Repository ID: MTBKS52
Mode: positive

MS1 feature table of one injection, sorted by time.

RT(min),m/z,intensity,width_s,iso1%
6.88,241.893,1.5e1,6,-
6.88,111.520,1.2e1,6,-
6.90,185.988,2.1e1,7,-
6.91,165.992,6.1e0,3,-
6.91,331.089,4.1e0,3,-
6.92,124.958,3.0e0,4,-
6.93,100.014,7.1e0,5,-
6.93,156.970,6.1e0,5,-
6.93,242.902,6.1e0,3,-
6.93,224.007,5.1e0,5,-
6.93,114.968,7.1e0,2,-
6.94,159.973,1.1e1,7,-
6.95,182.992,3.2e1,13,-
6.95,111.526,1.3e1,6,-
6.96,138.983,6.1e0,5,-
6.96,126.964,5.2e0,5,-
6.96,137.993,5.1e0,5,-
6.97,117.968,1.0e1,6,-
6.97,155.979,4.1e0,4,-
6.98,111.987,2.9e1,17,-
6.98,115.969,2.0e1,13,-
6.98,557.170,1.1e1,6,-
6.98,102.035,6.1e0,5,-
6.98,180.984,4.1e0,5,-
6.99,110.020,2.1e1,8,-
6.99,149.961,1.0e1,4,-
7.01,112.520,5.1e0,6,-
7.02,169.982,1.4e1,4,-
7.03,201.013,3.4e1,7,-
7.03,112.017,3.2e1,8,-
7.03,147.974,4.1e0,3,-
7.04,140.958,5.1e0,9,-
7.04,110.528,5.1e0,6,-
7.05,149.984,4.1e0,4,-
7.06,111.522,8.5e0,5,-
7.06,165.989,7.1e0,3,-
7.07,185.992,1.6e1,5,-
7.07,236.957,6.1e0,4,-
7.08,112.022,3.2e1,8,-
7.08,114.971,9.3e0,4,-
7.08,204.975,4.1e0,4,-
7.09,172.001,1.3e1,7,-
7.09,145.932,6.4e0,5,-
7.10,139.996,1.9e1,4,-
7.10,114.976,1.0e1,5,-
7.11,102.095,2.4e1,19,-
7.11,107.075,4.1e0,5,-
7.11,124.960,3.0e0,5,-
7.12,711.397,3.3e1,4,-
7.12,346.262,4.1e0,4,-
7.13,130.018,4.1e0,3,-
7.14,186.968,3.5e1,4,-
7.14,365.152,2.5e1,5,-
7.14,384.163,1.0e1,6,-
7.14,135.133,9.4e0,3,-
7.15,385.163,2.2e1,4,-
7.15,163.047,1.5e1,3,-
7.15,311.216,6.1e0,5,-
7.15,102.032,5.1e0,3,-
7.15,112.964,9.3e0,3,-
7.15,149.961,7.6e0,3,-
7.17,159.972,1.4e1,5,-
7.20,167.150,5.1e0,5,-
7.20,142.975,1.5e1,3,-
7.21,201.017,2.9e1,5,-
7.22,100.511,1.4e1,6,-
7.23,365.157,1.1e1,5,-
7.23,211.146,6.1e0,3,-
7.23,236.946,5.1e0,7,-
7.24,130.971,4.2e1,14,-
7.24,182.989,3.4e1,7,-
7.24,675.256,4.1e0,4,-
7.26,158.007,1.3e1,9,-
7.26,117.940,8.9e0,5,-
7.26,126.958,5.3e0,4,-
7.27,139.997,1.3e1,3,-
7.27,114.970,8.9e0,5,-
7.28,169.988,1.5e1,6,-
7.28,113.018,7.1e0,7,-
7.28,183.995,5.1e0,5,-
7.29,155.005,4.1e1,9,-
7.29,112.524,1.0e1,5,-
7.29,111.524,1.0e1,12,-
7.29,107.073,3.9e0,6,-
7.30,201.016,2.7e1,4,-
7.30,141.003,7.7e0,5,-
7.32,185.996,2.0e1,3,-
7.32,111.521,1.4e1,4,-
7.32,142.965,1.1e1,7,-
7.32,172.000,1.0e1,4,-
7.33,186.966,4.0e1,24,-
7.33,242.896,5.1e0,4,-
7.35,109.029,5.1e0,8,-
7.35,153.987,4.1e0,5,-
7.35,101.071,3.4e0,7,-
7.37,126.966,6.1e0,5,-
7.37,201.012,2.4e1,4,-
7.37,156.979,8.1e0,3,-
7.37,113.023,6.1e0,3,-
7.38,241.893,1.7e1,4,-
7.38,117.950,8.1e0,3,-
7.38,183.994,6.1e0,4,-
7.40,184.990,1.3e1,4,-
7.40,124.962,4.1e0,4,-
7.41,127.969,5.1e0,4,-
7.42,201.021,3.0e1,3,-
7.42,111.988,2.2e1,4,-
7.42,165.997,6.1e0,3,-
7.43,112.521,7.1e0,5,-
7.44,147.973,5.1e0,3,-
7.44,140.963,4.1e0,4,-
7.46,102.095,2.4e1,6,-
7.47,110.022,2.5e1,38,-
7.47,147.129,1.3e1,3,-
7.47,159.972,1.2e1,8,-
7.47,117.969,8.0e0,9,-
7.48,145.934,9.1e0,3,-
7.48,186.960,2.9e1,7,-
7.48,115.966,1.2e1,3,-
7.48,112.966,9.4e0,5,-
7.48,208.957,4.1e0,9,-
7.49,165.128,2.1e1,3,-
7.51,143.969,1.2e1,4,-
7.51,114.971,6.9e0,5,-
7.53,111.524,1.0e1,9,-
7.54,387.185,3.2e1,5,-
7.54,213.154,2.4e1,3,-
7.54,100.016,6.1e0,5,-
7.55,354.245,1.7e1,5,-
7.55,177.129,1.5e1,4,-
7.55,195.592,7.1e0,6,-
7.56,149.139,4.1e1,9,-
7.56,112.020,3.4e1,7,-
7.56,142.967,1.1e1,4,-
7.56,407.177,4.3e0,4,-
7.58,201.014,2.5e1,5,-
7.58,283.071,8.1e0,6,-
7.59,116.980,4.1e0,3,-
7.59,196.146,1.2e1,4,-
7.60,182.993,3.4e1,8,-
7.60,185.988,1.7e1,4,-
7.60,126.965,6.1e0,3,-
7.61,307.103,4.2e1,4,-
7.61,102.015,6.1e0,3,-
7.62,155.004,3.9e1,6,-
7.62,114.977,6.5e0,5,-
7.63,149.967,4.1e0,5,-
7.64,171.100,8.1e0,2,-
7.64,271.089,3.9e1,2,-
7.64,137.134,2.0e1,6,-
7.64,198.162,9.1e0,3,-
7.64,123.090,7.1e0,3,-
7.64,139.035,7.1e0,5,-
7.65,135.119,3.0e1,4,-
7.65,266.076,2.2e1,4,-
7.65,407.192,4.1e0,4,-
7.66,600.336,1.3e1,3,-
7.67,133.107,2.1e1,8,-
7.67,135.122,2.1e1,4,-
7.67,121.109,1.1e1,4,-
7.67,138.985,6.1e0,8,-
7.68,142.964,1.3e1,5,-
7.69,140.964,4.1e0,5,-
7.70,156.977,9.1e0,3,-
7.70,101.511,4.1e0,6,-
7.70,201.015,2.9e1,12,-
7.70,102.095,2.7e1,6,-
7.71,143.964,1.3e1,12,-
7.71,169.979,1.1e1,3,-
7.71,198.173,7.1e0,3,-
7.72,268.086,1.5e1,5,-
7.73,105.071,5.1e0,4,-
7.74,127.976,5.1e0,5,-
7.75,111.537,6.3e0,5,-
7.76,482.243,2.0e1,3,-
7.76,483.265,9.1e0,3,-
7.76,111.516,9.0e0,4,-
7.76,310.120,3.1e0,3,-
7.77,158.008,9.1e0,9,-
7.77,102.011,6.8e0,4,-
7.77,117.964,6.2e0,4,-
7.78,184.988,1.0e1,4,-
7.78,236.956,5.1e0,5,-
7.79,112.963,1.4e1,3,-
7.79,113.020,1.3e1,6,-
7.79,199.997,5.1e0,4,-
7.80,112.020,3.9e1,23,-
7.80,102.036,1.0e1,4,-
7.80,140.991,6.8e0,4,-
7.81,111.521,1.6e1,9,-
7.81,145.942,1.1e1,5,-
7.82,110.520,6.1e0,4,-
7.83,117.964,8.1e0,3,-
7.83,139.016,6.9e0,3,-
7.84,102.094,2.8e1,15,-
7.85,145.974,5.9e0,4,-
7.86,370.853,5.1e0,4,-
7.86,169.978,1.6e1,3,-
7.86,112.967,1.4e1,3,-
7.86,199.995,5.1e0,5,-
7.87,111.988,1.8e1,3,-
7.87,172.004,8.1e0,5,-
7.88,638.249,3.9e1,6,-
7.88,243.896,7.1e0,5,-
7.88,680.272,4.1e0,5,-
7.89,550.324,3.1e1,8,-
7.89,145.932,1.0e1,8,-
7.89,100.014,4.1e0,6,-
7.90,110.022,3.2e1,12,-
7.91,550.315,3.4e1,5,-
7.91,607.303,1.1e1,6,-
7.92,115.971,2.2e1,24,-
7.92,185.996,1.9e1,4,-
7.93,208.953,5.1e0,3,-
7.93,112.515,4.1e0,5,-
7.95,142.965,1.4e1,5,-
7.95,107.077,4.1e0,3,-
7.96,138.977,5.1e0,5,-
7.97,112.958,1.7e1,3,-
7.97,130.010,9.1e0,2,-
7.97,141.001,6.1e0,4,-
7.97,114.972,1.1e1,4,-
7.98,143.964,1.1e1,7,-
7.98,679.286,1.1e1,3,65
7.99,185.991,2.0e1,10,-
7.99,145.939,1.4e1,3,-
7.99,112.526,8.1e0,4,-
8.01,102.018,4.6e0,5,-
8.01,170.988,4.1e0,4,-
8.02,102.097,2.3e1,9,-
8.02,184.992,1.5e1,8,-
8.04,113.019,9.1e0,17,-
8.04,602.360,7.6e0,3,-
8.05,223.997,6.1e0,4,-
8.05,137.999,4.1e0,3,-
8.08,130.971,4.1e1,8,-
8.08,111.988,2.2e1,2,-
8.09,112.524,8.1e0,3,-
8.09,144.996,7.1e0,5,-
8.09,110.520,4.1e0,8,-
8.10,101.074,4.1e0,6,-
8.11,186.965,3.5e1,3,-
8.11,184.987,1.2e1,8,-
8.11,110.534,5.1e0,4,-
8.12,117.937,4.0e0,4,-
8.13,102.093,2.2e1,5,-
8.15,112.958,9.1e0,6,-
8.17,155.006,3.4e1,5,-
8.18,182.986,3.1e1,5,-
8.18,180.998,6.1e0,3,-
8.19,111.522,1.4e1,10,-
8.19,115.968,2.2e1,7,-
8.19,125.967,4.1e0,5,-
8.21,186.963,3.8e1,8,-
8.21,112.522,7.1e0,6,-
8.23,183.998,7.1e0,3,-
8.24,110.524,7.1e0,7,-
8.24,427.113,4.1e0,3,-
8.24,228.201,2.1e1,4,-
8.24,126.955,4.1e0,4,-
8.25,111.985,2.5e1,6,-
8.25,138.982,7.4e0,6,-
8.27,112.972,1.2e1,3,-
8.28,142.970,1.2e1,3,-
8.28,102.033,4.2e0,4,-
8.29,113.024,1.2e1,2,-
8.29,101.073,5.9e0,5,-
8.30,184.991,1.4e1,8,-
8.30,153.957,5.1e0,4,-
8.33,115.972,1.7e1,4,-
8.33,149.955,9.1e0,11,-
8.34,243.888,7.1e0,4,-
8.34,102.511,4.1e0,7,-
8.34,182.192,4.1e0,3,-
8.35,111.983,2.1e1,4,-
8.35,102.014,6.5e0,4,-
8.35,102.094,2.1e1,23,-
8.35,158.015,9.1e0,4,-
8.36,143.966,1.4e1,5,-
8.36,107.075,5.1e0,6,-
8.37,111.988,2.4e1,10,-
8.37,139.991,2.1e1,4,-
8.38,182.989,3.1e1,5,-
8.38,100.017,1.1e1,3,-
8.40,169.982,2.0e1,6,-
8.40,126.957,8.1e0,4,-
8.40,158.157,6.1e0,3,-
8.41,111.524,1.4e1,13,-
8.41,114.975,1.3e1,5,-
8.41,115.968,1.8e1,9,-
8.41,142.967,1.4e1,5,-
8.41,112.958,7.1e0,4,-
8.41,102.034,7.1e0,9,-
8.42,101.014,4.1e0,9,-
8.43,303.889,1.1e1,4,-
8.44,143.960,1.7e1,5,-
8.46,158.010,1.4e1,6,-
8.46,183.990,7.1e0,4,-
8.48,301.903,4.1e0,4,-
8.49,144.987,1.3e1,2,-
8.50,143.974,1.3e1,3,-
8.50,100.013,9.1e0,4,-
8.51,185.996,1.7e1,5,-
8.51,171.998,1.2e1,7,-
8.51,114.975,9.8e0,3,-
8.51,102.015,5.8e0,6,-
8.51,101.513,4.1e0,4,-
8.52,169.974,1.1e1,4,-
8.52,228.217,7.1e0,4,-
8.52,111.524,1.3e1,6,-
8.53,186.961,3.8e1,7,-
8.53,140.998,1.6e1,3,-
8.53,184.986,1.4e1,6,-
8.54,163.996,5.1e0,2,-
8.55,102.098,2.3e1,6,-
8.56,112.520,1.0e1,7,-
8.57,149.961,8.1e0,11,-
8.58,182.991,3.3e1,5,-
8.58,113.017,8.1e0,6,-
8.58,101.081,5.1e0,5,-
8.59,151.952,3.0e0,7,-
8.61,172.000,1.0e1,4,-
8.61,156.992,8.8e0,3,-
8.62,115.973,1.7e1,8,-
8.62,109.022,6.1e0,2,-
8.63,143.960,1.6e1,4,-
8.64,241.894,1.8e1,7,-
8.64,184.992,1.2e1,4,-
8.64,112.961,7.2e0,7,-
8.65,100.011,1.0e1,4,-
8.67,101.074,5.1e0,9,-
8.68,100.512,2.6e1,12,-
8.68,100.962,3.3e0,4,-
8.68,112.956,1.0e1,5,-
8.69,114.974,9.1e0,4,-
8.69,156.997,4.1e0,4,-
8.70,224.007,4.1e0,4,-
8.72,141.002,1.0e1,5,-
8.72,138.986,4.1e0,5,-
8.74,110.523,6.8e0,10,-
8.74,153.006,4.1e0,5,-
8.75,101.070,6.9e0,6,-
8.76,111.986,1.5e1,5,-
8.76,159.973,1.4e1,5,-
8.77,130.970,4.2e1,7,-
8.78,158.008,1.2e1,4,-
8.78,171.996,1.1e1,10,-
8.78,258.904,1.1e1,5,-
8.79,186.964,3.7e1,7,-
8.79,334.256,4.1e0,5,-
8.79,102.096,1.9e1,4,-
8.79,202.015,5.1e0,3,-
8.80,185.992,1.8e1,11,-
8.80,169.979,1.8e1,7,-
8.80,130.020,4.1e0,6,-
8.81,182.989,3.4e1,10,-
8.81,113.019,1.1e1,7,-
8.82,155.997,3.5e0,7,-
8.83,139.993,1.9e1,11,-
8.83,111.992,1.7e1,4,-
8.83,241.897,1.6e1,5,-
8.84,147.969,6.1e0,4,-
8.85,282.918,8.1e0,3,-
8.87,115.969,1.9e1,16,-
8.87,112.962,1.2e1,5,-
8.87,199.988,5.1e0,3,-
8.88,241.899,1.7e1,7,-
8.88,126.965,8.1e0,7,-
8.88,213.894,3.7e0,5,-
8.89,130.972,3.7e1,34,-
8.89,153.959,6.1e0,4,-
8.90,117.957,6.3e0,4,-
8.94,170.093,3.0e0,5,-
8.95,146.988,5.1e0,3,-
8.96,182.990,4.0e1,4,-
8.96,101.079,7.1e0,7,-
8.97,145.937,1.1e1,4,-
8.97,114.973,7.1e0,6,-
8.98,117.938,5.1e0,3,-
8.99,149.035,9.1e0,4,-
9.00,112.968,1.1e1,5,-
9.00,140.994,7.1e0,6,-
9.01,102.095,2.2e1,17,-
9.01,121.067,2.2e1,8,-
9.01,111.523,1.6e1,23,-
9.01,159.966,8.1e0,2,-
9.01,795.329,7.1e0,3,-
9.01,125.975,6.1e0,4,-
9.01,224.001,6.1e0,2,-
9.01,121.071,2.8e1,14,-
9.01,158.010,1.4e1,6,-
9.01,187.962,6.1e0,5,-
9.03,139.996,2.2e1,5,-
9.03,486.103,1.9e1,7,-
9.03,177.058,4.1e0,5,-
9.04,489.109,6.1e0,4,-
9.05,466.234,3.3e1,10,-
9.05,185.996,1.8e1,7,-
9.05,267.134,1.7e1,6,-
9.05,149.025,7.1e0,6,-
